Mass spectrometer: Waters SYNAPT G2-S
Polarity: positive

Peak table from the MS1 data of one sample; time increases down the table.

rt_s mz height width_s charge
576 162.3001 2.1e3 16 -
576 162.2427 1.8e3 16 -
579 162.1129 3.2e6 23 1
579 103.0392 2.0e5 23 1
579 102.0915 4.9e4 23 1
579 162.4234 2.8e3 20 -
579 162.4628 2.7e3 20 -
579 162.4118 2.1e3 20 -
579 162.3731 2.1e3 25 -
579 162.4412 1.9e3 20 -
579 162.4719 1.7e3 16 -
582 170.0325 4.7e3 20 -
582 207.9884 1.8e3 15 -
582 162.3997 1.7e3 25 -
587 132.0770 1.1e5 23 1
587 114.0665 1.8e3 23 -
591 318.1905 6.9e3 12 -
591 302.1587 3.8e3 16 -
591 371.1113 3.5e3 16 -
591 144.1018 3.4e3 16 -
591 316.1749 3.3e3 25 1
595 190.1438 9.4e3 16 -
595 192.1229 2.3e3 33 -
595 612.1810 1.8e3 161 -
599 118.0864 7.2e3 32 1
599 190.1184 4.7e3 12 -
599 100.0758 3.0e3 16 -
599 262.1279 2.2e3 12 -
599 333.0851 2.1e3 13 -
604 130.0500 7.6e4 15 1
604 146.0926 1.1e4 20 -
604 147.0764 5.6e3 12 -
604 687.1984 3.1e3 145 -
604 124.0871 2.9e3 37 -
604 170.0925 2.8e3 37 -
604 102.0548 2.2e3 17 -
604 191.0401 2.0e3 20 -
607 304.1749 1.0e5 17 1
607 385.1274 7.0e4 17 1
607 136.0620 2.1e4 17 1
607 745.4170 1.6e4 17 1
607 250.0742 1.3e4 17 -
607 134.0272 8.5e3 17 -
607 129.0658 2.4e3 17 -
611 229.1545 9.3e4 20 1
611 110.0714 5.1e4 24 1
611 156.0770 3.2e4 24 1
611 176.1030 2.7e4 15 -
611 216.1227 6.7e3 20 -
611 130.0975 4.6e3 15 -
611 213.1233 3.3e3 32 1
611 236.1493 2.5e3 15 -
611 422.1047 2.2e3 15 -
615 359.2028 4.1e4 17 1
615 231.1698 8.8e3 17 -
615 276.1440 7.9e3 13 -
615 231.9875 2.2e3 17 -
619 146.1178 1.2e5 17 1
619 334.1856 8.8e4 13 1
619 288.2274 4.4e3 21 -
619 302.1594 3.6e3 17 -
619 288.1433 3.4e3 21 1
624 248.1127 2.0e4 12 -
624 332.1698 1.9e4 17 1
624 161.0923 7.2e3 17 -
624 123.0557 3.7e3 32 -
627 290.1595 5.6e5 17 1
627 213.0754 1.6e4 17 -
627 231.0860 7.5e3 25 -
627 176.1283 6.4e3 17 -
627 111.0444 3.3e3 25 -
632 160.1333 5.0e5 15 1
632 101.0599 4.7e4 15 -
635 276.1440 9.6e4 12 1
635 340.8812 6.9e3 15 -
635 252.1439 5.2e3 17 -
635 144.9276 4.1e3 48 -
635 380.8730 4.0e3 20 -
635 217.1046 3.8e3 48 1
635 446.8438 3.4e3 20 -
635 233.1496 3.3e3 17 -
635 234.9176 3.2e3 20 -
635 316.9205 2.7e3 20 -
635 260.0264 2.5e3 12 -
635 217.1546 2.1e3 20 -
635 552.8081 1.7e3 15 -
639 334.1854 3.5e4 20 1
639 128.9536 2.7e4 25 -
639 274.9099 5.8e3 25 -
639 198.9740 4.3e3 15 -
639 486.8356 2.0e3 15 -
644 365.1046 3.4e5 20 1
644 258.1099 2.2e5 17 1
644 280.0917 2.0e5 17 1
644 104.1071 1.3e5 17 1
644 221.0184 6.5e4 17 1
644 267.0447 2.0e4 17 1
644 296.0655 1.2e4 17 -
644 184.0735 8.9e3 17 -
644 289.0268 8.0e3 17 -
644 147.0027 4.3e3 17 -
644 245.0634 3.7e3 13 -
644 342.1126 3.2e3 17 -
644 311.0088 2.4e3 17 -
644 177.0132 2.2e3 17 -
644 290.1806 2.2e3 13 -
644 236.9925 1.7e3 17 -
644 104.9923 1.6e3 17 -
647 145.0496 9.0e3 20 -
647 381.0782 7.2e3 20 1
647 325.1124 6.2e3 20 1
647 163.0601 5.1e3 17 -
647 127.0392 2.9e3 24 -
647 144.0655 2.3e3 12 -
647 485.1274 2.1e3 17 -
647 273.1673 1.5e3 53 -
652 306.1545 6.9e4 17 -
652 369.2127 1.8e4 20 1
652 276.1909 3.3e3 17 -
652 320.1705 2.6e3 12 -
652 129.1022 1.9e3 17 -
656 357.2128 1.8e4 24 1
656 350.1805 1.7e4 12 1
656 164.9206 1.2e4 17 -
656 241.1300 3.5e3 12 -
656 349.0993 3.4e3 12 -
656 305.1094 2.8e3 17 -
656 180.8948 2.2e3 12 -
664 261.1445 1.6e5 17 1
664 344.1465 4.8e3 20 -
664 310.1760 4.7e3 28 1
664 836.2346 2.5e3 283 -
664 260.1717 2.4e3 24 -
667 348.0696 2.5e4 15 1
667 136.0620 8.3e3 15 -
667 565.1196 8.1e3 12 -
672 298.0963 1.7e3 17 -
676 478.1059 7.3e3 17 -
676 380.1296 2.6e3 17 -
676 500.0886 1.7e3 12 -
680 401.2129 4.7e3 17 1
684 530.2728 2.0e3 12 -
692 715.1811 2.5e3 12 -
700 586.1744 3.2e4 17 1
700 688.1916 7.8e3 17 1
700 542.1848 6.0e3 17 -
700 608.1563 5.0e3 17 -
700 646.1393 3.6e3 17 -
700 156.1019 2.1e3 20 -
709 457.1678 1.6e3 13 -
712 427.0940 1.4e4 12 1
712 298.0523 1.2e4 12 -
712 449.0756 3.6e3 12 -
712 465.0486 2.2e3 12 -
717 664.1693 2.3e4 15 1
745 240.2321 3.3e3 296 -
745 487.1642 2.4e3 17 -
749 543.1300 2.0e4 17 1
749 527.1561 1.9e4 17 1
749 325.1123 1.3e4 17 1
749 484.1150 6.9e3 12 -
749 355.0713 6.4e3 24 1
749 145.0496 4.4e3 17 -
749 163.0600 3.2e3 17 -
749 417.0441 2.3e3 44 -
749 409.0834 2.0e3 12 -
752 268.2637 1.6e3 206 -
774 184.0735 2.2e5 15 1
774 262.0506 2.2e4 20 1
774 125.0002 1.1e4 15 -
774 286.0869 1.1e4 12 1
774 222.0291 4.2e3 12 -
774 206.0554 3.1e3 12 -
774 146.9816 1.9e3 20 -
825 689.2073 2.4e3 16 -
825 705.1841 2.2e3 16 -
825 325.1119 1.7e3 16 -
837 283.0462 1.7e3 121 -
842 209.1538 4.2e3 454 1
845 166.1075 1.6e3 243 -
853 172.1084 1.8e3 32 -
858 203.1505 2.5e4 28 1
858 150.1126 2.0e3 328 -
862 138.9515 2.5e3 238 -
870 177.0034 2.5e3 230 -
873 246.1812 1.7e4 32 1
873 140.9672 2.0e3 201 -
878 162.9879 2.6e3 230 -
878 266.1588 2.3e3 28 -
878 198.9725 1.9e3 138 -
890 605.3078 4.5e3 16 2
893 297.0219 5.6e3 156 -
893 170.9778 3.5e3 201 -
893 180.9984 2.7e3 206 1
898 156.9621 7.2e3 218 -
898 401.0716 2.2e3 156 -
898 161.0243 1.8e3 165 -
902 263.0376 8.1e3 165 1
902 205.0347 4.1e3 230 -
902 383.0613 1.9e3 133 -
906 417.0439 2.6e3 174 1
906 374.9986 2.1e3 138 -
910 281.0486 1.7e4 226 1
910 359.0250 2.6e3 158 1
915 239.0014 2.6e3 161 -
918 832.2383 6.2e4 28 1
935 415.0355 5.8e3 204 -
935 341.0170 5.1e3 184 1
935 283.0477 2.6e3 70 -
935 342.0169 2.1e3 114 -
943 808.7290 2.7e3 24 -
943 768.7022 2.2e3 28 1
943 795.7198 2.0e3 28 -
943 789.6351 1.8e3 28 1
947 355.0691 1.2e4 228 -
947 266.9990 3.6e3 122 -
947 820.7351 3.5e3 24 1
947 794.7196 3.1e3 24 1
947 841.6658 3.0e3 28 1
947 803.6484 2.9e3 28 1
947 829.6647 2.8e3 28 1
947 815.6487 2.5e3 28 1
947 416.0361 2.3e3 142 -
947 847.7527 2.2e3 20 -
947 846.7510 2.0e3 134 -
947 789.6298 1.9e3 28 1
950 843.6793 4.6e3 24 1
950 817.6636 4.1e3 28 1
950 326.9655 3.8e3 119 1
950 808.7371 3.6e3 28 1
950 782.7194 3.2e3 25 1
950 834.7492 2.6e3 28 1
950 429.0872 2.6e3 248 -
950 343.9919 2.4e3 57 1
950 324.9859 1.8e3 85 -
955 848.7669 9.0e3 89 1
955 796.7358 5.8e3 28 1
955 822.7507 5.5e3 28 1
955 831.6801 4.4e3 28 1
955 357.0116 2.6e3 138 -
958 810.7505 5.9e3 25 1
958 845.6959 4.5e3 32 1
958 836.7674 4.3e3 25 1
958 551.5010 2.5e3 37 1
958 575.5006 2.0e3 109 1
958 832.6805 1.8e3 36 1
963 824.7655 6.7e3 32 1
963 603.5321 2.7e3 82 -
963 839.7807 2.0e3 25 1
967 577.5166 4.7e3 117 1
967 356.0698 4.0e3 228 -
967 838.7803 3.8e3 28 1
975 268.9780 2.6e3 102 -
987 207.0323 2.7e3 216 -
987 551.6320 2.3e3 32 -
987 371.0639 2.0e3 228 -
992 297.0456 1.9e3 183 -
992 221.0843 1.9e3 191 -
1000 537.1637 3.3e3 241 -
1000 551.6292 2.7e3 122 -
1000 357.0672 2.6e3 204 -
1000 209.1648 1.8e3 85 1
1003 536.1633 5.7e3 241 -
1003 689.1967 2.0e3 142 -
1007 611.1824 1.5e4 256 -
1007 763.2157 2.7e3 215 -
1015 801.2401 2.6e3 65 1
1020 612.1804 1.1e4 249 1
1024 538.1617 2.6e3 196 -
1028 684.2002 5.6e4 256 1
1028 758.2188 5.3e4 281 1
1028 610.1817 2.5e4 256 -
1028 761.2175 1.5e4 276 1
1028 209.1689 4.0e3 28 -
1035 614.1784 2.0e3 241 -
1044 760.2178 3.1e4 284 -
1044 503.1055 1.8e3 228 -
1069 308.1851 2.3e3 224 1
1072 687.1991 1.2e4 260 1
1097 209.1644 1.6e3 77 -
1101 689.1975 1.7e3 40 -
1166 722.5068 2.5e3 264 -
1227 153.0905 1.7e3 73 -
1239 726.2269 2.6e3 122 1
1312 762.2260 1.9e3 20 -
1356 707.1311 1.8e3 25 1
1369 762.2157 3.4e3 231 -
